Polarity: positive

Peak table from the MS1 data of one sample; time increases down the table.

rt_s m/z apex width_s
18 169.045 2.0e4 1
18 146.028 1.7e4 2
18 255.942 1.5e4 2
18 216.950 9.5e3 2
18 323.092 9.0e3 2
18 182.964 8.6e3 1
18 168.565 8.3e3 2
18 300.076 8.2e3 2
18 341.103 7.1e3 2
18 159.560 6.4e3 2
18 73.532 6.4e3 2
18 178.119 6.0e3 1
18 239.032 5.3e3 2
19 109.075 1.5e4 2
19 95.059 1.3e4 1
19 126.102 1.2e4 2
19 342.102 6.8e3 1
19 84.080 3.6e4 1
19 215.089 3.0e4 1
19 404.996 4.5e4 1
19 389.021 2.9e4 1
19 420.972 2.8e4 1
19 169.093 2.1e4 1
19 524.997 8.5e3 1
19 406.993 8.5e3 1
20 578.942 4.9e4 1
20 562.968 4.5e4 1
20 320.869 4.0e4 1
20 443.129 3.4e4 1
20 304.895 3.3e4 1
20 225.023 3.0e4 1
20 494.977 3.0e4 1
20 459.103 2.7e4 1
20 327.054 2.4e4 1
20 236.070 2.4e4 3
20 336.845 2.2e4 2
20 291.014 2.2e4 1
20 546.992 1.9e4 1
20 200.040 1.7e4 2
20 226.952 1.4e4 1
20 646.928 1.3e4 1
20 189.160 1.3e4 1
20 426.991 1.2e4 2
20 209.049 1.2e4 1
20 442.962 9.9e3 1
20 440.871 9.7e3 1
20 375.143 9.2e3 1
20 436.947 9.0e3 1
20 376.973 8.8e3 2
20 595.081 8.5e3 1
20 322.867 8.2e3 1
20 472.820 7.7e3 1
20 178.058 7.0e3 2
20 391.115 6.3e3 1
20 514.879 6.2e3 2
20 424.895 5.3e3 1
20 462.866 6.5e4 1
20 242.926 6.4e4 1
20 394.878 6.2e4 1
20 216.014 5.9e4 2
20 374.975 5.2e4 1
20 231.988 5.2e4 2
20 426.824 5.1e4 1
20 290.848 4.1e4 1
20 546.827 3.8e4 1
20 219.083 3.3e4 1
20 594.914 3.1e4 1
20 342.862 2.8e4 1
20 614.816 2.6e4 1
20 496.812 2.2e4 1
20 698.777 2.1e4 1
20 530.854 2.1e4 1
20 446.892 1.9e4 1
20 124.922 1.9e4 1
20 378.903 1.9e4 1
20 766.763 1.7e4 1
20 412.850 1.7e4 1
20 578.777 1.6e4 1
20 326.889 1.6e4 1
20 714.751 1.5e4 1
20 526.928 1.4e4 1
20 428.823 1.3e4 1
20 367.965 1.3e4 1
20 188.175 1.1e4 2
20 106.950 1.1e4 1
20 292.848 9.8e3 1
20 596.917 9.0e3 1
20 730.891 6.7e3 2
20 387.009 2.3e4 1
20 197.100 1.0e4 2
20 179.089 7.3e3 2
21 201.934 6.0e4 2
21 239.921 4.6e4 1
21 196.877 2.6e4 1
21 213.074 2.4e4 1
21 203.931 1.2e4 1
21 364.910 1.7e4 2
21 180.904 1.3e4 1
21 217.937 5.5e3 1
21 156.076 5.3e4 1
21 110.070 3.9e4 1
21 158.092 3.8e4 1
21 332.957 2.7e4 2
21 348.932 2.5e4 2
21 169.985 2.5e4 2
21 185.959 2.1e4 2
21 369.028 2.1e4 2
21 353.053 1.6e4 2
21 479.957 1.3e4 2
21 189.134 1.3e4 1
21 399.146 1.3e4 1
21 162.955 1.1e4 2
21 305.920 7.8e3 2
21 385.001 7.4e3 1
21 157.107 6.9e3 2
21 414.005 6.3e3 2
21 350.930 5.4e3 1
21 164.005 5.2e3 1
22 137.071 1.9e4 1
22 367.140 1.6e4 1
22 124.998 1.4e4 1
22 495.933 1.3e4 1
22 320.975 1.1e4 2
22 430.011 9.3e3 1
22 467.972 7.8e3 2
22 304.162 7.2e3 4
22 483.951 6.2e3 2
22 305.000 6.1e3 2
22 442.012 5.4e3 2
22 336.950 5.3e3 2
22 159.076 5.1e4 1
22 489.117 4.3e4 2
22 283.020 3.4e4 2
22 84.044 2.8e4 2
22 511.100 2.1e4 2
22 298.995 2.0e4 2
22 126.020 2.0e4 2
22 102.054 1.0e4 1
22 241.029 7.8e3 3
22 445.991 6.5e3 2
22 253.007 5.9e3 2
22 381.082 5.7e4 2
22 219.047 3.5e4 2
22 284.081 9.0e3 3
22 324.052 8.4e3 2
22 340.021 6.9e3 2
22 344.087 6.4e3 2
22 288.246 3.2e4 2
22 114.065 1.9e4 2
22 129.065 1.6e4 2
22 112.998 1.0e4 2
22 730.242 7.5e3 2
22 262.103 5.7e3 2
23 146.117 6.5e4 1
23 527.164 6.2e4 2
23 543.136 5.1e4 2
23 332.097 2.5e4 2
23 348.070 2.1e4 3
23 171.148 1.5e4 2
23 487.034 1.3e4 1
23 138.054 8.3e3 2
23 544.134 8.0e3 2
23 370.071 8.0e3 3
23 471.062 6.2e3 1
23 261.104 6.1e3 2
23 503.007 5.5e3 2
23 449.081 6.1e4 2
23 298.054 2.7e4 2
23 274.093 1.8e4 3
23 244.078 1.5e4 2
23 228.978 1.2e4 2
23 450.078 8.8e3 2
23 308.093 8.7e3 2
23 427.310 7.8e3 1
23 568.191 7.3e3 3
23 260.053 6.3e3 2
23 451.078 5.5e3 1
23 689.216 3.7e4 2
23 705.192 3.1e4 2
23 102.091 2.7e4 1
23 317.193 1.1e4 2
23 369.251 9.0e3 3
23 329.193 7.2e3 2
23 568.184 6.0e3 3
24 247.044 5.2e4 3
24 361.186 2.7e4 2
24 112.049 1.8e4 2
24 517.265 1.7e4 1
24 136.061 1.5e4 2
24 345.215 1.3e4 1
24 461.276 1.2e4 1
24 360.226 1.1e4 2
24 346.041 1.1e4 2
24 371.058 1.1e4 2
24 194.048 1.0e4 2
24 374.217 9.1e3 2
24 343.208 8.7e3 2
24 484.120 8.4e3 2
24 314.085 8.2e3 2
24 851.273 7.5e3 2
24 152.056 7.4e3 2
24 231.098 6.7e3 2
24 170.073 6.6e3 1
24 542.369 6.5e3 2
24 546.303 6.5e3 1
24 330.060 6.3e3 2
24 88.020 6.3e3 2
24 416.225 5.8e3 2
24 867.243 5.6e3 1
24 386.238 5.5e3 2
24 188.127 2.0e4 1
24 176.038 1.5e4 1
24 327.067 1.3e4 3
24 187.109 6.5e3 2
24 125.069 6.3e3 2
24 189.127 6.1e3 2
24 375.221 5.8e3 3
24 246.090 5.5e3 2
24 192.159 1.4e4 2
24 146.026 1.0e4 2
24 172.131 7.2e3 2
24 282.119 6.7e3 3
24 275.933 6.1e3 6
25 279.092 5.9e3 5
25 176.122 8.8e3 4
25 145.047 7.0e3 2
25 279.096 6.2e3 6
26 161.979 9.3e3 9
26 193.930 8.0e3 9
26 136.930 2.7e4 9
27 204.996 8.6e3 7
27 218.151 5.5e3 3
28 195.968 1.9e4 9
28 218.983 1.3e4 8
28 270.952 1.1e4 6
28 172.975 6.9e3 6
29 232.013 5.7e3 2
30 128.949 1.5e4 8
31 156.040 6.9e3 5
31 159.968 5.6e3 5
31 316.056 3.8e4 2
31 141.000 1.8e4 2
31 77.038 1.7e4 1
31 88.021 1.2e4 1
31 280.097 1.1e4 3
31 151.034 8.2e3 3
32 160.132 1.6e4 3
32 202.038 1.5e4 2
32 136.060 9.7e3 2
32 152.056 9.0e3 2
32 434.117 5.9e3 2
32 196.986 2.2e4 2
32 186.111 1.7e4 2
32 267.056 1.1e4 2
32 189.123 1.0e4 2
32 515.145 7.8e3 2
32 146.026 6.2e3 4
32 390.986 5.4e3 1
32 150.980 5.4e3 1
33 112.050 3.1e4 2
33 361.181 2.5e4 2
33 327.066 1.9e4 2
33 247.041 1.1e4 5
33 371.112 1.1e4 1
33 139.049 9.1e3 1
33 368.993 8.3e3 2
33 228.078 8.2e3 1
33 210.016 7.4e3 2
33 484.115 6.1e3 1
33 124.038 2.4e4 1
33 203.142 2.2e4 2
33 324.059 1.4e4 2
33 192.159 1.3e4 2
33 346.038 7.5e3 3
33 362.011 5.5e3 2
33 237.027 3.9e4 2
33 110.010 3.5e4 3
33 226.961 2.9e4 3
33 170.012 2.7e4 3
33 136.023 1.8e4 2
33 262.130 1.2e4 2
33 260.043 5.9e3 2
33 319.004 5.4e3 1
34 201.007 3.6e4 2
34 152.001 3.0e4 3
34 113.962 3.0e4 34
34 110.974 2.6e4 3
34 128.986 2.0e4 2
34 309.048 1.9e4 2
34 119.017 1.6e4 1
34 297.014 1.4e4 2
34 252.988 1.0e4 2
34 173.011 8.8e3 2
34 154.033 7.6e3 3
34 316.987 7.1e3 2
34 315.021 6.5e3 2
34 188.022 2.5e4 3
34 204.380 7.4e3 2
34 134.116 3.5e4 2
34 346.996 1.7e4 3
34 145.048 1.0e4 3
34 393.001 6.5e3 3
34 302.969 8.1e3 3
35 96.044 7.2e3 2
35 135.028 7.1e3 3
35 337.054 5.8e3 2
35 265.023 2.9e4 5
35 324.043 1.9e4 2
36 308.089 3.5e4 3
36 357.037 3.0e4 2
36 193.003 2.6e4 3
36 205.020 2.5e4 3
36 272.967 2.5e4 3
36 311.031 2.1e4 2
36 409.001 2.1e4 2
36 156.019 1.2e4 2
36 236.970 9.6e3 2
36 120.018 9.3e3 3
36 239.006 6.8e3 3
36 288.029 5.9e3 2
36 401.060 5.7e3 3
36 341.057 5.3e3 2
36 110.034 3.7e4 2
36 374.025 2.4e4 2
36 295.063 1.4e4 3
36 247.138 1.2e4 2
36 117.518 1.1e4 3
36 292.001 5.7e3 2
36 94.039 5.5e3 3
37 237.989 2.0e4 2
37 108.514 8.0e3 3
38 166.071 5.7e3 3
38 404.014 6.6e3 4
38 258.946 5.7e3 3
39 128.950 1.7e4 210
39 229.152 1.2e4 3
39 347.023 5.8e3 3
39 110.008 2.1e4 3
39 218.148 5.3e3 3
40 282.119 5.4e4 3
40 150.076 1.7e4 3
41 405.207 1.2e4 3
41 236.992 5.1e4 3
41 158.152 7.8e3 3
41 221.014 6.7e3 3
41 167.996 6.2e3 3
41 209.020 5.5e3 3
41 136.014 4.6e4 3
41 154.040 3.6e4 3
41 130.048 3.5e4 3
41 110.034 2.7e4 2
41 320.030 1.1e4 3
41 250.022 9.3e3 2
41 273.038 9.1e3 4
41 288.962 8.6e3 3
41 172.013 8.0e3 3
41 125.516 6.5e3 3
41 366.033 6.3e3 3
41 227.032 5.7e3 2
41 84.043 5.6e3 3
42 232.013 1.3e4 3
42 241.153 1.1e4 5
42 343.020 9.3e3 3
42 255.003 8.3e3 5
42 278.020 6.9e3 3
42 223.032 5.9e3 5
42 290.135 5.4e3 3
43 279.089 6.1e3 3
46 298.042 7.1e3 17
46 165.046 6.1e3 5
46 273.955 7.6e3 4
46 255.942 5.3e3 3
46 255.945 5.3e3 6
47 203.034 6.0e3 10
47 156.040 5.8e3 12
48 218.151 6.5e3 14
48 206.048 2.8e4 5
49 118.121 5.8e3 13
49 180.539 5.6e3 5
50 313.051 1.9e4 5
50 210.017 1.1e4 4
50 181.025 8.0e3 3
50 412.981 6.0e3 5
50 113.034 4.6e4 5
50 261.057 4.2e4 6
50 171.534 2.9e4 5
50 203.007 1.6e4 3
50 346.018 1.2e4 5
50 330.035 1.2e4 5
50 347.037 1.1e4 5
50 380.993 9.4e3 6
50 152.056 5.9e4 8
50 162.528 2.1e4 5
50 364.063 1.0e4 8
50 380.998 9.1e3 3
51 264.051 1.6e4 4
51 192.007 1.1e4 5
51 405.056 9.7e3 3
51 196.986 8.8e3 5
51 573.094 6.3e3 3
